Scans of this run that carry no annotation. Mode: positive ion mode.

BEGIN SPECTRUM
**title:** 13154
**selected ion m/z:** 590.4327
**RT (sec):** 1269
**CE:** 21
Mass	Int.
102.128	100
121.087	16
299.194	15
330.845	30
354.222	15
546.487	15
590.429	18
END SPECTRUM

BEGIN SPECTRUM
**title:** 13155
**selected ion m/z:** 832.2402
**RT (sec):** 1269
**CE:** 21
Mass	Int.
179.967	7
239.095	14
281.052	13
299.062	17
355.070	62
392.117	6
415.036	10
487.910	7
503.111	8
640.452	6
694.763	6
832.240	100
END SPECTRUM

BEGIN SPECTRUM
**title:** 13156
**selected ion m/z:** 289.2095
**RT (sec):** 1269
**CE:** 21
Mass	Int.
51.354	10
51.663	9
51.908	11
55.776	12
67.185	10
72.280	10
73.712	10
88.112	100
END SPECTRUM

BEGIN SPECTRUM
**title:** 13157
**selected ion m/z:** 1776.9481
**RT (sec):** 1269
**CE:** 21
Mass	Int.
152.188	75
199.674	83
239.690	74
306.973	82
335.728	78
786.585	98
1188.203	100
END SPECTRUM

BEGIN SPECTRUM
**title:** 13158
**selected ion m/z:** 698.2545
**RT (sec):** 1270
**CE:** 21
Mass	Int.
143.830	19
149.045	27
178.101	19
180.930	23
195.083	24
216.197	19
221.084	32
233.216	20
239.095	34
295.104	49
316.660	20
369.122	32
412.384	25
413.853	23
422.494	21
460.725	22
698.253	100
END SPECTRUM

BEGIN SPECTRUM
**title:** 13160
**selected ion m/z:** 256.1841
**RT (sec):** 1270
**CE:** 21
Mass	Int.
125.107	1
194.009	4
256.184	100
END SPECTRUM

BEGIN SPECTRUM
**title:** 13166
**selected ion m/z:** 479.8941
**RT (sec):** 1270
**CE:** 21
Mass	Int.
88.112	100
89.115	18
361.795	15
379.805	5
420.844	10
479.895	6
END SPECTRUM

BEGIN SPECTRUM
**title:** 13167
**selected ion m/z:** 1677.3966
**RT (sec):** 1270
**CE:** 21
Mass	Int.
159.790	68
194.205	85
201.158	71
229.493	80
330.310	81
828.146	100
978.843	75
1583.127	97
END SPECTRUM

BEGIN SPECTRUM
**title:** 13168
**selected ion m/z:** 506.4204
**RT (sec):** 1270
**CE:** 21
Mass	Int.
77.016	87
167.061	87
177.836	100
384.960	89
422.963	91
463.360	99
END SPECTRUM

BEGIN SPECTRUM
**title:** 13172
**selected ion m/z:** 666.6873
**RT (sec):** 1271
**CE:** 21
Mass	Int.
89.945	5
102.128	100
225.251	5
300.689	6
312.669	6
323.075	4
456.133	5
497.273	8
522.151	6
540.877	6
554.335	5
565.566	12
666.687	16
END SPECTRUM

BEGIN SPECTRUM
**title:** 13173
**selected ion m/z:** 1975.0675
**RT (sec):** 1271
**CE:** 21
Mass	Int.
189.215	69
192.515	80
210.421	76
217.864	87
328.032	92
441.789	80
485.872	87
880.236	87
986.874	84
1126.909	99
1187.438	100
1860.613	87
END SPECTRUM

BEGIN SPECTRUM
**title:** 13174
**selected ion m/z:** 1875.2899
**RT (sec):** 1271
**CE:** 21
Mass	Int.
167.219	83
195.269	93
337.544	85
426.812	85
448.134	98
539.206	92
1021.383	100
1183.426	98
1611.662	97
END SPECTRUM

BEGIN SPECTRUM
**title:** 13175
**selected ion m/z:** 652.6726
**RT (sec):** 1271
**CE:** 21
Mass	Int.
88.112	100
109.115	8
318.834	9
461.198	10
553.396	9
565.569	16
652.674	36
END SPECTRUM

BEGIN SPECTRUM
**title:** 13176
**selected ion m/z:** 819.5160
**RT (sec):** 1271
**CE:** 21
Mass	Int.
103.125	51
141.856	45
156.175	100
236.807	43
747.623	47
804.316	60
END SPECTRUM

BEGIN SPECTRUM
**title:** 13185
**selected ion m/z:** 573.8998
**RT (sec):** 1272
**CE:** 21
Mass	Int.
82.109	85
91.010	80
176.193	85
244.104	98
274.130	89
492.427	84
537.033	100
END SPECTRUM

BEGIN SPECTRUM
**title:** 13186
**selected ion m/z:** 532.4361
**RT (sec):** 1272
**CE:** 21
Mass	Int.
99.981	26
142.123	100
152.803	25
241.273	26
243.109	26
268.135	26
350.010	32
498.297	24
END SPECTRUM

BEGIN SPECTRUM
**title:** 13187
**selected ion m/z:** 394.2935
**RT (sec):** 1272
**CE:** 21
Mass	Int.
150.027	44
151.028	56
152.031	43
169.039	44
209.117	100
228.797	33
237.283	35
273.920	33
END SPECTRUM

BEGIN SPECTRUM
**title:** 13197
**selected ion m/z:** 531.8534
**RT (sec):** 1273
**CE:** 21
Mass	Int.
86.871	31
94.884	32
101.976	34
142.123	100
142.159	43
155.819	32
276.139	31
292.745	37
335.155	34
434.375	31
471.673	34
END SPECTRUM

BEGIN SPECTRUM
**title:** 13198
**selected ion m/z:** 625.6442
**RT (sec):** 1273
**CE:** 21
Mass	Int.
88.112	100
221.084	18
274.345	14
303.825	17
427.057	16
513.255	41
566.568	21
625.637	54
END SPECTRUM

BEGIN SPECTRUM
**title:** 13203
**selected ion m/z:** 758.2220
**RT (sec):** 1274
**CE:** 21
Mass	Int.
102.128	4
121.142	4
149.045	10
158.964	3
184.167	3
221.083	7
225.043	4
239.095	5
257.751	3
281.051	20
296.852	3
299.061	26
317.804	3
330.197	3
341.018	8
355.069	12
359.028	12
415.037	15
429.087	14
503.106	12
514.720	4
758.221	100
END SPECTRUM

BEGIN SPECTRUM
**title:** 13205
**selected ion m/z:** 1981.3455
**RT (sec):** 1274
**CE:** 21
Mass	Int.
156.735	77
168.205	85
178.030	66
188.809	71
195.000	81
206.079	84
258.071	86
314.603	76
422.341	85
937.367	92
1278.055	98
1380.390	100
END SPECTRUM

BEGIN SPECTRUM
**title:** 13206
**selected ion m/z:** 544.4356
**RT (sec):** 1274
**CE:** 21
Mass	Int.
107.935	57
130.003	55
227.083	100
END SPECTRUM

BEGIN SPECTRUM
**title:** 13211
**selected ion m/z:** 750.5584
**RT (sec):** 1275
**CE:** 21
Mass	Int.
88.112	100
750.558	53
END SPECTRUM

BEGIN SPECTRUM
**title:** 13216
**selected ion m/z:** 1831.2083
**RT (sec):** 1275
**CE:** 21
Mass	Int.
184.294	72
188.440	63
210.913	70
232.447	73
273.843	80
287.411	74
354.525	81
392.341	79
532.942	90
896.304	83
1705.464	97
1705.739	91
1818.437	100
END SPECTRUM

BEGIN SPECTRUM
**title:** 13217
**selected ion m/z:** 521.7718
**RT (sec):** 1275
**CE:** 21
Mass	Int.
55.402	16
61.635	14
71.687	14
329.425	15
330.845	100
382.291	14
521.771	53
END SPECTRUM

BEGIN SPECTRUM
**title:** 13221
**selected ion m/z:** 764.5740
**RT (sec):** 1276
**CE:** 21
Mass	Int.
102.128	100
764.574	34
END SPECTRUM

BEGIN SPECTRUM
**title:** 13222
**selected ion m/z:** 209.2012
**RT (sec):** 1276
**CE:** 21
Mass	Int.
149.023	4
167.034	1
209.201	100
END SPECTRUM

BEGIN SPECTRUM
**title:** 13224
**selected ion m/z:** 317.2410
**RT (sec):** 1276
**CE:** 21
Mass	Int.
74.932	7
102.128	100
193.040	9
END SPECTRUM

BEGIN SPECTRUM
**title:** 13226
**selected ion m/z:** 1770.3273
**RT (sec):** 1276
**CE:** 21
Mass	Int.
159.546	84
161.047	75
162.640	75
169.551	82
377.773	82
1064.399	79
1645.072	100
END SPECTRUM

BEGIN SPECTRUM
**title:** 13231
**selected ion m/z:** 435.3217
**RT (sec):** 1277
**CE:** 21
Mass	Int.
52.997	25
168.847	28
435.326	100
END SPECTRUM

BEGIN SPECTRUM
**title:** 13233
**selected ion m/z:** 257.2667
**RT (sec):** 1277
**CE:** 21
Mass	Int.
130.982	1
195.012	2
196.005	2
234.088	1
257.267	100
END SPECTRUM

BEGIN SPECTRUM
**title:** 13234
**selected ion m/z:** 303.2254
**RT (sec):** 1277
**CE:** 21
Mass	Int.
88.112	18
102.128	100
174.868	8
254.001	8
END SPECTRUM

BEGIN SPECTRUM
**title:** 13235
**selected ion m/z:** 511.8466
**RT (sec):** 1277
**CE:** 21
Mass	Int.
63.946	44
70.094	49
133.086	100
186.948	55
194.236	47
307.995	46
316.795	59
320.774	52
327.201	58
406.790	68
416.261	51
442.336	53
469.803	79
END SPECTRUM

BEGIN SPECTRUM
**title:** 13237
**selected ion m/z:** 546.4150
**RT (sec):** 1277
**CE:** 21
Mass	Int.
81.096	31
103.927	30
128.970	31
156.138	100
202.090	45
227.084	33
272.862	33
END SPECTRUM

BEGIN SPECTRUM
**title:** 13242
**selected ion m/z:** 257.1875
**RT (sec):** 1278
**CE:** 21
Mass	Int.
77.002	1
91.120	1
114.953	1
171.921	1
195.012	2
257.187	100
END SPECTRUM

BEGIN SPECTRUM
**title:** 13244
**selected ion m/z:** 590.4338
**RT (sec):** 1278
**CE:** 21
Mass	Int.
71.041	18
102.128	100
306.711	16
330.845	32
415.126	16
590.430	21
END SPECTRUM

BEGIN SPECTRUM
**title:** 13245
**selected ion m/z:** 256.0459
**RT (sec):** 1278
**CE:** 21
Mass	Int.
88.076	8
125.107	11
194.009	56
256.046	100
END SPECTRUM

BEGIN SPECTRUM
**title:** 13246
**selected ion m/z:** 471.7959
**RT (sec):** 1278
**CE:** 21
Mass	Int.
102.128	100
112.072	57
195.975	54
340.871	59
END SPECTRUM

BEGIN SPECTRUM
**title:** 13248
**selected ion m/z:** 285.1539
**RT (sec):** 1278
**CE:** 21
Mass	Int.
116.096	7
116.966	31
159.013	56
161.206	8
199.044	15
201.060	53
202.090	11
241.092	20
243.107	98
283.138	10
285.154	100
END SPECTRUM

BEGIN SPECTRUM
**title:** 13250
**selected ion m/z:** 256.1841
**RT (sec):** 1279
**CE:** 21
Mass	Int.
88.076	1
125.107	1
194.009	4
256.184	100
END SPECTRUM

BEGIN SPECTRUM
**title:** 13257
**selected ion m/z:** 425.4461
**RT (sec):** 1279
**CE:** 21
Mass	Int.
90.992	20
94.117	21
124.149	19
174.192	20
223.981	18
293.805	24
339.276	18
364.256	21
365.790	100
383.801	39
END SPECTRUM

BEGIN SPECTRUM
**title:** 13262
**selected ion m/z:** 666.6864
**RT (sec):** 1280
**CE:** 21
Mass	Int.
102.128	100
120.875	8
154.933	6
354.262	6
404.304	6
554.334	8
565.567	18
593.595	8
666.688	21
END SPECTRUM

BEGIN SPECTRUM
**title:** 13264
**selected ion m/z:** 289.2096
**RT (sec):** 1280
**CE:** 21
Mass	Int.
88.112	100
123.967	9
130.956	9
225.019	10
256.159	9
END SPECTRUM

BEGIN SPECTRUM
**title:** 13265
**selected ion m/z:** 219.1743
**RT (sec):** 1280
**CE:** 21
Mass	Int.
49.114	2
76.516	3
85.338	3
88.322	3
102.235	3
165.685	3
177.091	3
199.697	3
219.174	100
END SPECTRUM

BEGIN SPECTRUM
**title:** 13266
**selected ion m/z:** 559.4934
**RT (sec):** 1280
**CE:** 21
Mass	Int.
104.069	49
121.999	48
170.154	100
254.945	48
390.249	54
489.031	54
END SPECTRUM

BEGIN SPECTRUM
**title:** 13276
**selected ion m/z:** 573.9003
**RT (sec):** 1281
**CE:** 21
Mass	Int.
69.339	93
77.649	85
86.218	80
112.316	83
114.188	88
206.451	100
221.794	89
463.744	91
543.351	100
END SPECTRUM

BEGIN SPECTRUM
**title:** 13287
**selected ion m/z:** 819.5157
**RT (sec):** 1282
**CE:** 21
Mass	Int.
166.172	98
266.808	93
490.040	100
727.929	92
END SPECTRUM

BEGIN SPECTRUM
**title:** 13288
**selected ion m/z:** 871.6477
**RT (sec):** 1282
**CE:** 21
Mass	Int.
107.055	12
209.201	100
223.926	11
236.087	12
254.014	11
286.914	11
END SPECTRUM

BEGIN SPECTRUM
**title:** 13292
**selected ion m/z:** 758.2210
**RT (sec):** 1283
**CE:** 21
Mass	Int.
149.045	46
221.084	34
281.052	43
282.053	22
299.062	100
300.063	56
341.018	28
356.070	31
359.029	48
360.029	70
404.915	29
415.038	29
416.036	51
429.089	34
430.090	46
503.109	35
504.107	45
697.978	30
END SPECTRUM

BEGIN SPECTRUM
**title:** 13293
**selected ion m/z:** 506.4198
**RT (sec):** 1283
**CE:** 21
Mass	Int.
64.978	89
116.107	100
200.062	86
203.773	95
246.896	88
367.262	83
END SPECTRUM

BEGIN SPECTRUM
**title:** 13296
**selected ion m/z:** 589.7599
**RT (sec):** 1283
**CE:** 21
Mass	Int.
63.069	19
70.963	23
78.871	24
102.128	100
128.927	23
135.088	23
239.204	23
250.009	21
264.730	20
330.845	46
365.756	25
417.662	20
464.224	21
589.762	67
END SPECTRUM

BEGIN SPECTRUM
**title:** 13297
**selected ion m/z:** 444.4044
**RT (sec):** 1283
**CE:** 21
Mass	Int.
74.097	100
80.487	56
96.296	56
185.494	70
316.751	61
426.512	66
END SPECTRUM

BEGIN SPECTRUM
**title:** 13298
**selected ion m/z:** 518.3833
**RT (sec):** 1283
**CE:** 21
Mass	Int.
55.182	32
65.382	29
66.846	32
128.107	100
220.567	28
239.415	28
241.995	29
263.854	34
END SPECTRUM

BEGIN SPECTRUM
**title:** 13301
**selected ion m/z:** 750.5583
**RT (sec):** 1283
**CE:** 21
Mass	Int.
88.112	100
750.558	55
END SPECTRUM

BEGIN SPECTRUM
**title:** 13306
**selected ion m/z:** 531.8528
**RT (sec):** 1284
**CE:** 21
Mass	Int.
113.929	23
142.122	100
154.907	23
256.162	21
308.138	20
337.188	27
517.446	32
END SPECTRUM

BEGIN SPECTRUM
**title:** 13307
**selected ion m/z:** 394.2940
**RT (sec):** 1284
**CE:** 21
Mass	Int.
51.907	54
54.908	51
102.925	53
147.890	48
150.027	79
209.116	100
END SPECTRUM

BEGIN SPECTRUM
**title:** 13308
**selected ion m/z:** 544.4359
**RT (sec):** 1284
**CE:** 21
Mass	Int.
154.159	98
158.964	99
176.931	68
207.087	73
227.083	100
270.966	75
464.325	63
END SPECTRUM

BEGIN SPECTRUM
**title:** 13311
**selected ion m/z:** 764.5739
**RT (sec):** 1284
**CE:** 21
Mass	Int.
102.128	100
764.574	36
END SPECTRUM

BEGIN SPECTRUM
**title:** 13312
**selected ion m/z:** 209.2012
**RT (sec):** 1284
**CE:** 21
Mass	Int.
149.023	4
167.034	1
209.201	100
END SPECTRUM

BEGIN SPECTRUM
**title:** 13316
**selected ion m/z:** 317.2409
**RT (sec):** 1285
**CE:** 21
Mass	Int.
102.128	100
109.911	9
181.218	8
189.219	9
283.795	8
END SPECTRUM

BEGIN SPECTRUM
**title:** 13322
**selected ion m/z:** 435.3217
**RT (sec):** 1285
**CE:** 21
Mass	Int.
142.029	26
253.905	28
311.209	31
435.325	100
END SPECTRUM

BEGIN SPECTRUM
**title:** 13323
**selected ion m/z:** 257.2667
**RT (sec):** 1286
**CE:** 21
Mass	Int.
94.033	1
123.113	1
130.982	1
146.104	1
195.013	3
196.005	2
257.267	100
END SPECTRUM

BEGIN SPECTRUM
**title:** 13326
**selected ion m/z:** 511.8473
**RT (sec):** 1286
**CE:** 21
Mass	Int.
89.060	76
97.904	55
98.109	53
141.007	50
258.826	57
327.201	91
406.791	96
469.800	100
493.194	53
END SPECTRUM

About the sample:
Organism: Homo sapiens; human cytomegalovirus
Acquired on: Thermo Orbitrap Exploris 240
Preparation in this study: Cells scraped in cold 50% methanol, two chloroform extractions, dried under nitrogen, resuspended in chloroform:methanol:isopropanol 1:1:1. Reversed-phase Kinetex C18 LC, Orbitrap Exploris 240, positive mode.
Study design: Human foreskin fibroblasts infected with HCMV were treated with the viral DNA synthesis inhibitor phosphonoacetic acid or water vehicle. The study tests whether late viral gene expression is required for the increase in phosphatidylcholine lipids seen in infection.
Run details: strain: primary human foreskin fibroblasts (HFF); treatment: HCMV infection with vehicle (water); method: positive mode, reversed phase C18; material: cultured primary fibroblast cells; time: 72 hours post infection
Dataset: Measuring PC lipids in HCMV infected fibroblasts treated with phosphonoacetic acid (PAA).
